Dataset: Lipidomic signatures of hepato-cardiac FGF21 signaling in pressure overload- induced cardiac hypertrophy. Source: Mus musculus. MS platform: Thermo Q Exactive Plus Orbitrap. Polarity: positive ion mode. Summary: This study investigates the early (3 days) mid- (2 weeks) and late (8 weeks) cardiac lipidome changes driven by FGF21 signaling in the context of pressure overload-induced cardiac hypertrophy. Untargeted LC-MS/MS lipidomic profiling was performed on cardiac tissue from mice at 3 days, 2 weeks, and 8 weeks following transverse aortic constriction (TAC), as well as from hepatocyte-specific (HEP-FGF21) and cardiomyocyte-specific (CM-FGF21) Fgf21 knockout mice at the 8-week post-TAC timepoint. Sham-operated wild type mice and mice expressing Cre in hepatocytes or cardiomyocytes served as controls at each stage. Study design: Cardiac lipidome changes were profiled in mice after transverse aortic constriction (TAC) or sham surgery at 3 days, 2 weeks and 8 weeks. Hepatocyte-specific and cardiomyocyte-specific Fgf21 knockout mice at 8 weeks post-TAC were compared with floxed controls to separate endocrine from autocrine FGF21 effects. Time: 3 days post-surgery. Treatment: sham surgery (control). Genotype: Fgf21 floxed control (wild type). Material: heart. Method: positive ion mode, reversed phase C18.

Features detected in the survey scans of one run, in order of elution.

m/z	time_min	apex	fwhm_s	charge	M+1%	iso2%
857.5632	8.54	1.8e5	13	-	-	-
616.4626	8.54	1.4e5	7	-	-	-
1478.1485	8.57	4.2e5	7	1	66	43
195.5467	8.57	3.8e5	11	-	-	-
367.3074	8.57	2.0e5	8	-	-	-
195.6847	8.57	1.8e5	8	-	-	-
195.6602	8.57	1.8e5	10	-	-	-
195.5445	8.57	1.8e5	12	-	-	-
195.1223	8.57	1.3e5	9	-	-	-
793.5931	8.59	1.6e6	15	-	-	-
780.5528	8.59	9.7e5	9	1	54	-
1484.1020	8.59	9.3e5	11	1	109	53
171.1851	8.59	7.8e5	11	-	-	-
790.7733	8.59	5.6e5	12	1	69	-
789.7654	8.59	3.2e5	10	-	-	-
696.5782	8.59	2.7e5	12	-	-	-
212.2117	8.59	1.6e5	25	-	-	-
813.5468	8.59	1.3e5	8	-	-	-
753.5858	8.59	1.2e5	10	-	-	-
180.1015	8.59	1.0e5	24	-	-	-
183.7665	8.59	8.4e4	5	-	-	-
574.9173	8.61	3.4e5	11	2	110	-
772.5237	8.61	3.1e5	14	1	62	-
856.5608	8.61	2.8e5	18	-	-	-
484.3835	8.61	1.9e5	36	-	-	-
1458.0862	8.61	1.2e5	8	-	-	-
328.1958	8.61	8.0e4	24	-	-	-
577.5188	8.61	7.4e4	8	-	-	-
806.6058	8.63	1.4e6	15	1	58	14
167.1540	8.63	1.3e6	7	-	-	-
792.6203	8.63	5.0e5	13	-	-	-
837.5456	8.63	3.2e5	14	1	43	-
162.0757	8.63	1.6e5	26	-	-	-
452.3937	8.63	1.2e5	20	-	-	-
300.2009	8.63	1.2e5	26	-	-	-
859.5881	8.63	1.0e5	9	-	-	-
362.3682	8.63	1.0e5	28	-	-	-
404.2636	8.63	1.0e5	5	-	-	-
313.2729	8.63	9.5e4	27	-	-	-
512.4151	8.63	9.4e4	24	-	-	-
812.5443	8.63	8.8e4	10	-	-	-
872.5550	8.65	3.3e5	18	1	50	-
665.5138	8.65	2.5e5	9	-	-	-
778.6052	8.65	1.5e5	7	-	-	-
172.1886	8.65	1.3e5	24	-	-	-
396.3312	8.65	1.3e5	18	-	-	-
1490.1108	8.65	1.1e5	8	-	-	-
893.6345	8.65	1.0e5	10	-	-	-
388.2684	8.65	8.3e4	9	-	-	-
274.1642	8.65	8.1e4	21	-	-	-
244.1903	8.65	7.1e4	14	-	-	-
337.2729	8.67	3.5e5	10	-	-	-
710.5724	8.67	2.3e5	11	1	58	-
424.4866	8.67	1.7e5	32	-	-	-
338.3409	8.67	1.6e5	32	-	-	-
724.5880	8.67	1.2e5	7	-	-	-
687.4960	8.67	1.1e5	8	-	-	-
879.6394	8.67	9.4e4	9	-	-	-
330.2631	8.67	6.6e4	13	-	-	-
793.6240	8.68	2.3e5	10	-	-	-
195.1223	8.68	1.4e5	5	-	-	-
214.2273	8.68	1.2e5	25	-	-	-
714.5802	8.68	1.1e5	12	-	-	-
1186.8556	8.68	8.5e4	5	2	102	-
172.1521	8.68	6.8e4	18	-	-	-
360.2372	8.68	6.8e4	18	-	-	-
224.1276	8.70	1.2e6	14	1	14	-
758.5542	8.70	2.6e5	5	1	51	-
239.1484	8.70	2.5e5	31	-	-	-
841.5751	8.70	2.4e5	17	1	36	-
346.3096	8.70	1.4e5	23	-	-	-
355.2832	8.70	1.1e5	8	-	-	-
666.5173	8.70	9.2e4	12	-	-	-
865.5777	8.70	8.5e4	9	-	-	-
327.0073	8.70	8.2e4	20	-	-	-
362.2165	8.70	7.7e4	10	-	-	-
718.5744	8.71	4.3e5	17	1	49	-
344.2270	8.71	1.9e5	24	-	-	-
199.0745	8.71	1.5e5	10	-	-	-
228.2317	8.71	1.5e5	26	-	-	-
432.2795	8.71	1.1e5	14	-	-	-
814.5358	8.71	8.0e4	5	-	-	-
476.3057	8.71	7.6e4	9	-	-	-
168.1016	8.71	6.9e4	16	-	-	-
572.4361	8.72	1.4e5	30	-	-	-
1186.3550	8.72	6.9e4	7	-	-	-
332.2062	8.72	6.7e4	6	-	-	-
167.1539	8.74	1.1e6	14	1	19	-
279.1583	8.74	2.1e5	33	-	-	-
730.5742	8.74	1.3e5	19	-	-	-
283.1744	8.74	1.2e5	28	-	-	-
242.2585	8.74	8.6e4	15	-	-	-
171.1852	8.75	8.6e5	18	-	-	-
169.1696	8.75	8.1e5	21	-	-	-
274.2733	8.75	2.4e5	28	1	26	-
152.1067	8.75	1.4e5	28	-	-	-
686.5714	8.75	1.3e5	20	-	-	-
1206.8410	8.75	1.1e5	7	-	-	-
815.5620	8.75	1.0e5	11	-	-	-
652.7774	8.75	1.0e5	16	3	124	-
